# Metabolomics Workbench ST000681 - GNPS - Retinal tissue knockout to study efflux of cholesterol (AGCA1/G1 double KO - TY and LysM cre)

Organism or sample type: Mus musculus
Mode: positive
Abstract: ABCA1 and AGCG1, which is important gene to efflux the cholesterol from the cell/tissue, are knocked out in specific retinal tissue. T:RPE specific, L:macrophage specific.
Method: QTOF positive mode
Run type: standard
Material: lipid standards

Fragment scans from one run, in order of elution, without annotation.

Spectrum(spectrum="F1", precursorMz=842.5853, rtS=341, mz=[842.5808,806.5038,801.5551,717.5919,582.5411,580.5374,59.0620], intensity=[50.05,100.00,22.30,9.39,2.26,2.20,3.07])

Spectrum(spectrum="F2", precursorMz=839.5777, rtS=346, mz=[839.5771,822.5515,579.5359], intensity=[18.24,12.37,100.00])

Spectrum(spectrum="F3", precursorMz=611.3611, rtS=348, mz=[611.3652,594.4958,593.4551,555.3058,551.1716,499.2389,443.1776,387.1139,367.1555,355.0725,311.0756,59.0624], intensity=[100.00,1.80,1.17,40.16,1.21,54.88,15.37,6.07,1.29,1.94,1.47,4.62])

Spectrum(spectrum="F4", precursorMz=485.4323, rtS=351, mz=[485.4301,468.3294,440.3820,440.2951,423.4174,423.2585,405.2875,395.2669,365.2534,347.2429,231.1589,203.1274,198.9901,59.0625], intensity=[19.93,11.06,2.50,100.00,2.83,6.11,2.72,2.37,2.11,3.23,2.84,2.47,2.03,10.64])

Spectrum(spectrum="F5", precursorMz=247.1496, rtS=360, mz=[230.1425,217.1716,217.1031,217.0592,217.0193,204.9977,200.0933,194.0354,193.9922,185.0792,176.0238,173.0795,155.0679,131.0811], intensity=[5.41,11.24,100.00,11.77,5.07,4.05,4.17,4.79,7.19,6.69,11.74,5.01,4.59,4.93])

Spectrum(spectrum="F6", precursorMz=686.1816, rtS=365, mz=[686.1794,669.1707,447.1097,391.2802,373.0788,371.1052,371.0920,355.0705,299.0642,297.0810,279.1576,225.0457,223.0648,149.0243], intensity=[100.00,12.66,8.62,47.44,7.24,27.17,14.15,79.79,32.71,23.34,21.26,9.30,21.20,46.22])

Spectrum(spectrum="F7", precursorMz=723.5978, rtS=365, mz=[723.5990,686.1991,686.1695,664.5250,540.5317,429.0839,391.2835,371.1022,355.0706,299.0616,297.0811,279.1574,223.0609,149.0231], intensity=[100.00,5.31,8.31,23.14,10.78,2.53,6.59,9.90,11.30,5.69,2.52,3.33,3.06,4.05])

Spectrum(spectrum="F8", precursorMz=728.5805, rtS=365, mz=[728.5894,723.5992,718.5947,717.5912,686.1793,681.5035,680.4984,664.5305,556.5048,540.5327,391.2853,371.1028,355.0699,184.0724], intensity=[2.40,100.00,11.89,80.08,7.40,3.93,23.80,25.78,14.89,11.29,2.85,2.35,3.93,39.04])

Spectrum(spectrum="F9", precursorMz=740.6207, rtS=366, mz=[738.2166,723.5997,717.5862,681.5031,680.5003,557.5098,556.5065], intensity=[2.96,3.47,7.38,100.00,14.09,53.86,11.21])

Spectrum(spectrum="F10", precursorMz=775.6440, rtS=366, mz=[775.6451,740.5771,717.5904,681.5038,557.5071,184.0727], intensity=[17.75,10.05,100.00,4.63,3.29,21.92])

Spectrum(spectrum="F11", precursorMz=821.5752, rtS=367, mz=[821.5761,775.6456,739.5717,717.5914,680.4999,556.5033,184.0733], intensity=[25.81,13.12,30.15,100.00,7.74,2.85,20.62])

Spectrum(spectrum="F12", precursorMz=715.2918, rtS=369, mz=[715.2950,698.5078,698.4698,698.4585,680.5017,657.4888,463.2145,437.1875,420.3223,325.2858,325.2705,324.3255,184.0759,59.0629], intensity=[20.22,9.99,44.94,19.98,19.71,19.38,73.23,15.81,15.50,20.45,20.45,13.61,100.00,63.92])
